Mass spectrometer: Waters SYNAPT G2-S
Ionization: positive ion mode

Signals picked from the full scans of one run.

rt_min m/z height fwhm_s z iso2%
5.38 357.840 3.0e2 67 - -
5.38 221.162 2.5e2 39 - -
5.38 187.074 2.4e2 24 - -
5.38 177.958 2.3e2 39 - -
5.44 141.958 1.3e3 168 - -
5.44 101.940 5.1e2 36 - -
5.44 171.100 2.5e2 16 - -
5.44 410.146 2.5e2 31 - -
5.52 425.138 1.0e3 40 - -
5.52 455.186 6.9e2 33 - -
5.52 473.196 4.8e2 36 - -
5.52 143.958 2.5e2 31 - -
5.66 126.971 1.3e3 250 - -
5.71 232.988 9.9e2 28 - -
5.71 147.078 6.3e2 15 - -
5.71 167.071 3.9e2 23 - -
5.77 249.109 1.2e3 20 - -
5.77 199.180 4.0e2 84 - -
5.91 341.119 1.5e3 17 - -
5.91 143.086 9.9e2 52 - -
5.91 153.068 7.7e2 62 - -
5.99 201.127 1.3e3 37 - -
5.99 125.986 1.2e3 269 - -
5.99 163.112 9.1e2 78 - -
6.05 467.187 9.4e2 17 - -
6.05 236.167 8.5e2 37 - -
6.05 499.211 6.3e2 44 - -
6.13 207.100 1.4e3 44 - -
6.13 165.070 1.3e3 49 - -
6.13 149.132 1.2e3 78 - -
6.13 217.158 1.0e3 82 - -
6.13 385.145 9.2e2 37 - -
6.13 219.137 8.7e2 74 - -
6.13 427.155 8.4e2 20 - -
6.13 177.090 6.3e2 20 - -
6.19 135.117 1.4e3 81 - -
6.19 217.121 1.1e3 45 - -
6.19 215.107 9.0e2 44 - -
6.19 205.122 6.2e2 56 - -
6.19 215.143 6.0e2 42 - -
6.19 317.146 5.4e2 37 - -
6.19 409.217 4.4e2 20 - -
6.24 171.117 1.4e3 25 - -
6.24 227.179 1.4e3 37 - -
6.24 141.070 1.2e3 49 - -
6.24 185.115 1.2e3 29 - -
6.24 293.171 1.0e3 52 - -
6.24 203.143 1.0e3 65 - -
6.24 129.068 9.8e2 65 - -
6.24 185.132 9.4e2 62 - -
6.24 177.127 7.1e2 94 - -
6.24 152.062 6.9e2 54 - -
6.24 333.241 6.7e2 37 - -
6.24 414.268 5.8e2 33 - -
6.24 149.060 5.7e2 42 - -
6.33 194.117 1.5e3 33 - -
6.33 232.996 1.4e3 85 - -
6.33 118.065 1.0e3 78 - -
6.33 157.101 1.0e3 82 - -
6.33 175.148 9.3e2 77 - -
6.33 331.208 8.6e2 45 - -
6.33 301.074 8.5e2 189 - -
6.33 189.126 8.2e2 37 - -
6.33 197.131 7.9e2 45 - -
6.33 495.218 7.3e2 77 - -
6.33 309.168 7.2e2 29 - -
6.33 239.088 5.6e2 49 - -
6.38 249.183 1.2e3 45 - -
6.38 451.156 1.1e3 32 - -
6.38 233.078 9.3e2 74 - -
6.38 154.966 5.6e2 37 - -
6.47 349.198 1.5e3 49 - -
6.47 205.158 1.2e3 57 - -
6.47 247.168 1.1e3 85 - -
6.47 175.111 1.1e3 74 - -
6.47 281.173 1.0e3 45 - -
6.47 273.184 9.5e2 57 - -
6.47 479.184 8.5e2 49 - -
6.47 173.096 7.7e2 54 - -
6.47 463.190 7.2e2 22 - -
6.52 263.163 1.4e3 61 - -
6.52 261.147 1.2e3 69 - -
6.52 529.260 1.2e3 29 - -
6.52 427.192 1.1e3 32 - -
6.52 481.201 9.1e2 37 - -
6.52 249.147 8.6e2 62 - -
6.52 259.131 7.2e2 44 - -
6.52 229.157 6.5e2 85 - -
6.66 203.179 1.4e3 102 - -
6.66 109.101 1.1e3 77 - -
6.72 279.156 1.5e3 57 - -
6.72 193.122 1.2e3 62 - -
6.80 261.184 8.1e2 28 - -
6.80 275.200 7.8e2 54 - -
6.86 347.181 1.4e3 17 - -
6.86 243.210 1.2e3 32 - -
6.86 179.143 1.2e3 12 - -
6.86 409.218 1.1e3 33 - -
6.86 519.215 1.0e3 17 - -
6.86 323.181 1.0e3 57 - -
6.86 393.223 9.7e2 57 - -
6.86 414.267 8.9e2 44 - -
6.86 203.107 8.6e2 42 - -
6.86 137.132 7.1e2 25 - -
6.86 195.137 6.7e2 102 - -
6.86 439.226 5.4e2 40 - -
6.86 287.097 5.4e2 53 - -
6.86 537.265 4.2e2 24 - -
6.94 441.208 1.4e3 24 - -
6.94 456.225 5.4e2 33 - -
6.94 151.922 4.7e2 37 - -
6.94 305.168 3.7e2 37 - -
7.00 291.157 1.1e3 49 - -
7.00 189.127 3.6e2 15 - -
7.08 395.165 1.4e3 25 - -
7.08 377.228 9.0e2 40 - -
7.08 277.214 8.1e2 45 - -
7.08 123.116 4.6e2 25 - -
7.08 523.286 3.6e2 23 - -
7.14 259.093 8.9e2 16 - -
7.14 145.102 8.3e2 23 - -
7.14 487.248 7.2e2 24 - -
7.14 251.162 3.6e2 31 - -
7.14 182.057 2.1e2 79 - -
7.19 366.264 6.6e2 12 - -
7.19 303.156 3.3e2 28 - -
7.19 481.239 3.1e2 25 - -
7.27 339.177 6.4e2 16 - -
7.27 185.114 4.1e2 65 - -
7.27 208.943 4.0e2 23 - -
7.27 191.940 3.3e2 40 - -
7.27 361.195 2.8e2 40 - -
7.33 240.232 1.1e3 16 - -
7.33 158.153 7.4e2 16 - -
7.33 495.255 4.8e2 16 - -
7.33 156.889 4.0e2 43 - -
7.33 247.130 3.7e2 24 - -
7.33 317.210 3.2e2 20 - -
7.41 419.202 1.0e3 31 - -
7.41 371.160 6.1e2 20 - -
7.41 109.969 2.8e2 72 - -
7.47 230.142 4.0e2 48 - -
7.47 268.909 2.8e2 43 - -
7.47 108.962 2.8e2 41 - -
7.47 507.252 2.0e2 20 - -
7.55 449.249 1.1e3 20 - -
7.55 153.066 2.8e2 76 - -
7.60 251.127 1.4e3 20 - -
7.60 493.275 1.3e3 20 - -
7.60 179.106 3.1e2 48 - -
7.66 125.071 3.2e2 44 - -
7.66 140.961 3.0e2 69 - -
7.74 441.242 3.1e2 24 - -
7.80 329.229 1.5e3 16 - -
7.80 421.218 7.6e2 23 - -
7.80 293.170 6.4e2 28 - -
7.80 116.971 4.8e2 39 - -
7.80 133.974 4.4e2 120 - -
7.80 193.131 3.2e2 64 - -
7.80 195.123 1.6e2 31 - -
7.87 184.885 8.8e2 81 - -
7.87 143.959 6.8e2 107 - -
7.87 273.092 4.2e2 36 - -
7.87 251.164 3.4e2 31 - -
7.87 157.083 2.6e2 48 - -
7.87 228.235 1.8e2 23 - -
7.93 235.167 7.3e2 20 - -
7.93 102.954 5.7e2 153 - -
7.93 101.964 4.5e2 52 - -
7.93 249.147 3.8e2 20 - -
7.93 414.270 3.5e2 48 - -
7.93 145.953 3.0e2 28 - -
7.93 217.884 2.9e2 64 - -
7.93 261.183 2.2e2 44 - -
8.01 353.208 9.1e2 16 - -
8.01 259.167 4.9e2 33 - -
8.01 119.957 3.4e2 63 - -
8.01 134.070 2.3e2 39 - -
8.01 345.202 2.2e2 31 - -
8.07 323.161 5.6e2 20 - -
8.07 257.136 2.7e2 67 - -
8.07 280.096 2.5e2 36 - -
8.07 135.970 2.5e2 67 - -
8.07 350.256 2.3e2 31 - -
8.07 158.096 2.1e2 51 - -
8.07 337.320 2.1e2 20 - -
8.12 100.510 8.2e2 104 - -
8.12 351.215 6.8e2 24 - -
8.12 137.964 4.9e2 20 - -
8.12 339.248 3.9e2 28 - -
8.12 132.056 3.8e2 44 - -
8.12 361.142 2.3e2 59 - -
8.12 125.971 2.0e2 35 - -
8.20 385.177 1.3e3 23 - -
8.20 268.299 2.7e2 31 - -
8.20 227.199 2.3e2 20 - -
8.20 289.125 2.0e2 36 - -
8.26 249.182 1.3e3 31 - -
8.26 311.125 3.7e2 31 - -
8.26 128.957 2.6e2 31 - -
